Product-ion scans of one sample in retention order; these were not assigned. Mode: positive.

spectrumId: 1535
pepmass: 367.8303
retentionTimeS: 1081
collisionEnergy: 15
mz_values: [114.0293,122.9484,135.0537,173.8736,174.8573,184.8300,187.7948,209.8411,210.8582,219.9917,220.8908,225.8688,229.8242,232.8298,240.8833,248.8411,252.9306,268.8692,270.7975,271.7910,278.8799,279.7917,288.7906,289.1935,294.7391,297.3090,303.8499,330.8427]
intensity_values: [24,41,27,27,26,30,34,39,29,40,51,37,29,27,63,30,26,26,30,26,37,30,40,49,36,100,37,54]

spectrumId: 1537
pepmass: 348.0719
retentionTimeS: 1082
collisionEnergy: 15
mz_values: [119.0345,132.9050,136.0637,144.0122,156.8892,162.9187,169.8193,171.8575,191.8847,196.8639,202.8306,204.8368,211.8544,218.8717,220.8322,224.8451,229.9504,248.8266,249.8295,249.8366,266.8367,268.1081,275.8282,282.8679,294.8326,309.7954,312.8338,339.3038]
intensity_values: [24,31,38,18,19,9,11,19,13,9,9,100,12,13,9,14,10,16,10,21,47,15,13,14,14,27,9,30]

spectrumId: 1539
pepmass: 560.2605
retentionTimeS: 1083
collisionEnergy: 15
mz_values: [136.0589,152.9589,220.9297,222.8795,244.8654,251.9028,270.8132,280.0535,297.8252,307.7428,310.8603,314.8845,332.0482,340.8555,341.7676,362.0042,363.8232,408.7853,424.8745,425.9753,434.7155,467.7649,475.7517,481.7467,483.8268,496.7742,496.8916,560.2589]
intensity_values: [5,5,5,5,5,4,4,5,7,7,4,5,5,5,8,5,8,5,5,7,5,7,5,7,6,6,5,100]

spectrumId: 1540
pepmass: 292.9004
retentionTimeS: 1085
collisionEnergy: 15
mz_values: [106.0743,119.0873,120.0768,133.0677,173.0108,179.0897,185.8746,199.0220,207.8794,209.8730,219.0697,220.8909,232.8291,233.8357,249.0665,273.1541,277.1746,286.7819]
intensity_values: [60,42,61,50,39,50,58,53,47,100,68,58,74,95,37,37,53,45]

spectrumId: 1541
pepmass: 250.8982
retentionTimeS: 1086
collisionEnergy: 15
mz_values: [116.8251,174.9136,226.1051]
intensity_values: [90,76,100]

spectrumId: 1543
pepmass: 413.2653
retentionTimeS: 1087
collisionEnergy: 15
mz_values: [101.0289,144.9310,183.1804,190.8114,199.0291,204.8358,233.8346,249.8121,256.8491,264.7939,265.8049,265.8156,283.8170,284.8578,286.7879,288.7825,291.8155,297.8478,303.0792,338.7579,352.8575,353.3646,355.0374,355.7999,357.8020,381.7356,396.7805,406.3541]
intensity_values: [41,100,49,39,46,90,41,43,41,67,44,71,97,67,38,66,43,39,41,52,56,97,43,39,84,39,39,56]

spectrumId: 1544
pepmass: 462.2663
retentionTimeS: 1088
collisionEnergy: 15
mz_values: [107.0856,119.0385,119.0872,136.0616,145.1017,157.1013,182.1066,209.1331,235.0235,241.1582,244.8087,253.0697,281.2226,292.8014,295.2368,309.2524,313.0958,326.9422,337.2568,339.2656,340.7827,345.7875,348.8325,351.7999,352.1560,358.7722,382.7238,416.7776]
intensity_values: [51,76,93,100,49,90,91,72,40,42,61,45,52,42,63,57,58,43,45,69,91,55,55,42,48,51,46,43]

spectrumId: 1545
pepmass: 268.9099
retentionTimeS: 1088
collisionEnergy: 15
mz_values: [122.9475,140.9559,160.9165,171.8587,189.8707,192.8637,211.8701,246.9065,252.8403,255.2110,262.9497]
intensity_values: [36,55,43,100,43,78,38,41,36,41,43]

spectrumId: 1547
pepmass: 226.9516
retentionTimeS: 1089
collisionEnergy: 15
mz_values: [121.4511]
intensity_values: [100]

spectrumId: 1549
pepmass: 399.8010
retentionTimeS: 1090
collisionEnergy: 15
mz_values: [113.9736,132.9047,206.0040,224.0609,240.8716,241.9098,246.7596,247.7956,247.8588,249.8311,251.8064,267.8368,271.8716,278.1503,286.8804,287.0220,297.7979,307.7812,308.8675,313.8923,314.7952,320.8104,326.2592,327.7872,343.9572,364.7850,365.8273,386.9385]
intensity_values: [49,35,56,51,35,37,35,58,39,40,33,33,37,63,44,33,35,70,39,46,56,40,100,46,100,42,54,42]

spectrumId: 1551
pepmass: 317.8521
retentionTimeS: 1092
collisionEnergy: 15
mz_values: [140.9205,151.9213,152.9606,160.9189,188.9141,195.8662,215.8308,219.8687,232.8390,238.8689,245.1159,257.8556,284.2669]
intensity_values: [60,100,91,92,84,60,64,80,88,84,96,76,60]

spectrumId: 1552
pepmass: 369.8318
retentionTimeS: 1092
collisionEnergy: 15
mz_values: [139.9215,140.9171,144.8649,177.0757,190.9234,193.8625,205.1835,206.9241,221.9934,230.8491,240.8814,247.8428,248.9877,252.8507,255.8424,257.8055,265.2802,275.7883,283.2053,286.7739,295.8483,296.8252,306.8583,311.8359,326.3204,335.8279,339.8636,367.3631]
intensity_values: [40,62,52,44,56,42,40,67,56,41,40,40,100,58,54,48,44,67,42,42,79,52,40,58,67,85,40,44]

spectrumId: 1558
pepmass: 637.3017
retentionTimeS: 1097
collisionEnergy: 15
mz_values: [124.9389,186.7815,279.0795,334.0345,390.9684,393.7868,395.0040,401.8949,410.7296,416.8915,425.7863,428.0340,429.6879,454.4484,459.6987,472.6891,489.1550,490.0275,490.0850,496.1911,501.5257,509.1927,552.6284,553.7462,558.7292,560.6426,585.7887,592.8503]
intensity_values: [63,79,82,74,79,68,58,63,95,100,66,61,84,82,68,89,55,61,55,71,55,79,66,61,61,79,53,76]

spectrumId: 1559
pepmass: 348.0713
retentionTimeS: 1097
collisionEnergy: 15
mz_values: [111.9057,112.9190,136.0637,187.8287,188.8470,202.8380,204.8318,204.8390,213.8309,217.8700,219.0658,245.8418,248.8264,249.8348,264.7720,266.8354,267.8308,267.8470,267.8542,284.8428,285.0565,292.7981,292.8426,298.1852,310.8840,311.8397,313.7995,330.1771]
intensity_values: [5,6,100,5,4,5,25,10,5,4,5,6,9,11,14,22,6,4,7,6,5,8,5,19,6,13,6,5]

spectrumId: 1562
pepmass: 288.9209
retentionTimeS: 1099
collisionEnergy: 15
mz_values: [126.8770,172.9906,207.0090,210.8628,212.8353,212.8673,213.1607,220.8516,229.8676,229.8759,230.8814,252.9035]
intensity_values: [64,17,48,26,36,25,27,24,29,100,22,22]

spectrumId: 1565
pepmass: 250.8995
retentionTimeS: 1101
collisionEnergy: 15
mz_values: [132.9037,133.9109,167.9207,172.8642,189.8466]
intensity_values: [53,100,37,35,46]

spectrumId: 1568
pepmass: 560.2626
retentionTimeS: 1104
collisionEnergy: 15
mz_values: [136.0615,137.0692,140.0985,209.0017,250.9084,268.8688,274.8129,288.0763,307.0150,310.8524,328.9681,333.8785,334.7332,338.8003,344.8098,400.6891,408.8121,424.7702,431.7179,440.7094,442.4811,465.6881,477.7345,482.8672,498.6913,553.9160,560.2549,560.2701]
intensity_values: [16,17,10,11,10,10,11,21,11,13,10,11,10,13,15,11,11,11,13,10,16,13,14,10,14,21,100,64]

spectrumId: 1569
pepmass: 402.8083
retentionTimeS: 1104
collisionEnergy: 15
mz_values: [162.9066,172.8632,180.8763,196.0288,220.8875,250.9308,258.8143,262.8721,266.8009,267.8529,275.8026,289.8108,292.9124,295.0182,309.8015,309.8136,316.8319,320.7525,324.7685,327.8615,334.1146,340.7989,343.8114,350.3586,351.0789,354.8235,386.2584,388.1565]
intensity_values: [39,46,43,33,44,100,31,46,63,48,43,31,56,33,54,80,56,44,37,31,41,37,37,52,48,37,35,44]

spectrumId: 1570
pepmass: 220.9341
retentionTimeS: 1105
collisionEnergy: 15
mz_values: [132.9066,180.0551]
intensity_values: [100,94]

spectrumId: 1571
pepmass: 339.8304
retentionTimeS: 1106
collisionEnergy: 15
mz_values: [132.8712,140.9284,155.0800,171.8617,173.0309,173.8351,185.8363,187.7919,190.8678,195.0115,195.1225,206.8974,225.9150,228.9073,232.8424,254.8409,261.7909,264.8669,271.1436,275.8342,276.8255,278.9690,279.8620,294.8344,300.1569,302.8037,304.9859,306.8676]
intensity_values: [84,31,31,37,35,100,31,41,63,31,37,33,31,71,47,37,31,29,31,35,37,90,45,43,29,37,65,45]

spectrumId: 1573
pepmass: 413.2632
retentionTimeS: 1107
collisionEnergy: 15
mz_values: [167.0171,189.8315,206.8732,214.8625,233.8324,255.8693,261.7673,263.8795,265.8065,266.8031,267.8137,272.7841,282.8149,299.8397,301.8218,302.8476,304.7560,304.7635,304.7890,324.8397,327.9623,347.8301,349.7574,352.7681,353.8429,367.8429,371.8258,413.2659]
intensity_values: [31,38,32,28,43,47,28,31,100,37,61,25,25,27,31,32,53,29,27,33,51,36,52,38,25,31,25,90]

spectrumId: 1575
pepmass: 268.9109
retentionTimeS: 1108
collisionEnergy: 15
mz_values: [120.9502,120.9550,132.9044,160.9174,178.9252,181.9457,192.8694,210.8731,223.2009]
intensity_values: [77,55,51,89,38,100,89,41,46]

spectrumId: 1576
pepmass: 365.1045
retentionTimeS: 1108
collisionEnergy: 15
mz_values: [135.0283,142.9572,152.9041,170.1049,194.8778,205.8398,212.9644,218.8539,227.8026,241.9268,249.8328,249.8571,255.3111,261.8154,261.8540,264.7995,277.8137,287.9550,289.8396,292.8539,300.8359,305.0803,308.0808,309.7946,318.8487,319.8564,329.7872,347.8179]
intensity_values: [100,75,49,53,39,41,35,35,51,55,63,90,47,37,45,75,57,61,45,37,33,37,69,74,41,67,65,37]

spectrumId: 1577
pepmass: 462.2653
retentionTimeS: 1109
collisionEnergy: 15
mz_values: [105.0724,134.1409,135.1187,145.1005,162.0791,171.1205,179.0846,197.1338,207.1176,223.1443,227.1451,239.8668,240.8741,249.0985,274.8528,279.8391,288.8346,295.2149,295.8109,319.7205,321.7510,328.7730,330.7545,337.0316,340.2545,368.0432,387.7730,462.2604]
intensity_values: [74,71,78,61,67,75,100,47,65,57,61,51,47,51,51,59,51,49,57,61,59,47,47,49,59,63,69,47]

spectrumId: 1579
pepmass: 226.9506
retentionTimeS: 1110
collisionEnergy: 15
mz_values: [105.6893,121.1010,134.7974,158.8963,165.9962,220.5109]
intensity_values: [49,51,100,41,51,49]

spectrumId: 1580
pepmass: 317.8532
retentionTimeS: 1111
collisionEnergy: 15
mz_values: [128.8680,128.9433,140.9099,147.8140,149.9713,177.0229,188.9575,196.9044,210.8503,218.7441,220.8895,229.2713,229.8760,232.8325,233.8607,243.7362,253.8770,256.8311,258.8248,262.8389,267.3340,290.8382,300.3533,301.9013]
intensity_values: [54,38,42,58,100,50,46,56,54,38,54,35,31,46,38,62,56,40,58,42,60,29,65,40]

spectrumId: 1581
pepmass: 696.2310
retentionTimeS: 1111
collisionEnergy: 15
mz_values: [136.0664,356.7962,357.8299,380.8536,381.9615,425.7907,448.9332,460.0504,477.8448,517.7972,529.6717,543.6643,556.2375,556.5464,560.2457,560.2632,560.2783,561.2592,562.2531,586.6045,588.7468,606.6349,607.6608,610.6761,628.6115,653.7357,667.6110,696.2310]
intensity_values: [12,8,8,7,7,7,10,11,8,8,18,7,9,9,14,100,24,15,9,9,8,10,10,15,7,8,9,8]

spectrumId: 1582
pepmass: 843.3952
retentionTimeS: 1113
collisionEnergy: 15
mz_values: [113.9938,363.1818,406.7040,422.7003,479.7572,483.9281,488.7601,495.2661,517.2786,552.7294,558.5078,636.6546,636.8145,643.6440,654.2409,656.7603,658.6134,663.2530,697.6543,702.5946,710.2258,717.6130,729.5369,738.2606,797.4268,800.6026,807.5867,811.1054]
intensity_values: [100,42,66,50,53,50,42,45,50,45,42,68,97,68,45,71,66,89,47,42,63,50,47,50,68,50,84,50]

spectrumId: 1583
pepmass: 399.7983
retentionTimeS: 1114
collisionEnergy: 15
mz_values: [166.8843,192.1538,194.9150,214.8688,220.8707,224.8345,234.8678,240.8737,248.8321,248.9206,249.8281,251.7814,251.8764,267.8449,267.9530,278.7981,280.7887,283.2863,291.7936,295.8520,300.7915,318.8128,322.1549,331.8692,343.8641,347.8186,356.8038,374.8581]
intensity_values: [32,34,50,52,79,52,100,30,34,38,34,38,27,34,34,45,39,52,30,29,32,38,41,39,46,64,46,34]

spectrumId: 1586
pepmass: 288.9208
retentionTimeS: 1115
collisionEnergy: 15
mz_values: [129.8717,134.0206,159.0275,162.9047,184.8642,190.0660,203.0722,206.8959,209.8754,210.8734,210.8804,213.8729,216.8540,232.9058,236.0424,250.8324,250.9145,251.8994,254.8425]
intensity_values: [55,42,24,39,31,52,44,29,100,26,31,34,26,52,32,34,35,92,23]

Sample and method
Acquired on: Waters SYNAPT G2-S
